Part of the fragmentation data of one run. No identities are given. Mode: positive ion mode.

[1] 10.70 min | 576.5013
mz = [576.499, 298.312, 219.176, 203.143, 299.317, 220.180, 305.214, 573.378, 301.215, 339.222, 163.117, 426.493, 354.161];
intensity = [100, 58, 30, 12, 10, 7, 4, 3, 2, 2, 2, 2, 2];

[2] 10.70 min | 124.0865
mz = [124.088, 115.966, 116.976, 95.085, 101.945];
intensity = [100, 15, 13, 11, 8];

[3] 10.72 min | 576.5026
mz = [576.501, 298.311, 219.175, 299.317, 203.148, 316.332, 220.178, 574.481, 411.783, 446.318, 251.156, 297.086, 461.753, 316.253, 88.078, 518.319, 272.298, 305.221, 318.331, 357.227, 234.189, 145.052];
intensity = [100, 46, 29, 12, 9, 4, 4, 3, 3, 2, 2, 2, 2, 2, 2, 2, 2, 2, 2, 2, 1, 1];

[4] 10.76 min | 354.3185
mz = [331.302, 354.318, 349.298, 313.297, 338.768, 217.044, 313.158, 87.022, 97.101, 97.012, 293.082, 331.184, 93.063, 147.088, 159.112, 161.098, 352.299, 111.118, 158.997, 308.243, 331.212, 285.017];
intensity = [100, 78, 14, 14, 12, 12, 12, 11, 11, 11, 10, 10, 9, 9, 9, 9, 9, 8, 8, 8, 8, 7];

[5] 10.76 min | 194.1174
mz = [194.120, 135.042, 136.043, 84.079];
intensity = [100, 33, 10, 10];

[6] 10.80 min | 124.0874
mz = [124.087, 115.965];
intensity = [100, 18];

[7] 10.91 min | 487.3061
mz = [487.306, 339.289, 485.299, 184.074, 207.083, 147.119, 223.090, 312.237, 484.808, 172.090, 349.802, 83.086, 183.087, 234.122, 250.028, 256.026, 393.953, 357.665, 408.302, 474.305, 258.894, 356.275];
intensity = [100, 14, 12, 8, 7, 7, 7, 6, 6, 6, 6, 5, 5, 5, 5, 5, 5, 5, 5, 5, 4, 4];

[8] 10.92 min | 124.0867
mz = [124.086, 116.972];
intensity = [100, 25];

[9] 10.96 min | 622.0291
mz = [622.028, 117.092, 393.970, 349.962, 175.131, 619.355, 455.987, 331.961, 540.002, 185.982, 477.323, 247.929, 144.992, 534.425, 291.228, 355.139, 149.944, 209.130, 274.932, 409.752, 574.367, 395.976];
intensity = [100, 7, 6, 6, 5, 5, 5, 5, 4, 4, 4, 4, 4, 4, 4, 4, 4, 4, 4, 4, 4, 3];

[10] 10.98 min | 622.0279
mz = [622.029, 619.375, 265.947, 540.009, 533.671, 477.987, 558.017, 620.382, 331.950, 313.253, 267.940, 271.933, 146.116, 442.728, 243.937, 245.945, 445.286, 565.069, 350.948, 587.035, 271.968, 241.939];
intensity = [100, 9, 7, 5, 5, 5, 4, 4, 4, 4, 3, 3, 3, 3, 3, 3, 3, 3, 3, 3, 3, 3];

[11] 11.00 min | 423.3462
mz = [423.345, 421.293, 363.184, 155.014, 118.090, 375.207, 198.018, 207.014, 269.251, 184.075, 127.148, 188.983, 189.010, 259.076, 365.207, 395.265, 181.023, 125.005, 153.017, 339.189, 405.356, 205.199];
intensity = [100, 31, 11, 10, 9, 9, 9, 9, 9, 9, 9, 9, 9, 9, 9, 9, 8, 8, 8, 8, 8, 8];

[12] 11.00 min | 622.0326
mz = [622.030, 540.015, 413.974, 477.989, 274.937, 393.977, 264.270, 620.385, 99.077, 475.999, 188.909, 353.956, 228.908, 175.132, 600.918, 184.071, 331.956, 351.955, 285.039, 558.023, 355.143, 367.195];
intensity = [100, 6, 6, 6, 5, 4, 4, 4, 4, 4, 4, 4, 3, 3, 3, 3, 3, 3, 3, 3, 3, 3];

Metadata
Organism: Mus musculus
Mass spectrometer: maXis
Preparation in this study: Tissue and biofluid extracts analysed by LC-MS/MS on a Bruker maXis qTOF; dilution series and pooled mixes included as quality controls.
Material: fetal liver
Treatment: poly I:C, Streptococcus
Study: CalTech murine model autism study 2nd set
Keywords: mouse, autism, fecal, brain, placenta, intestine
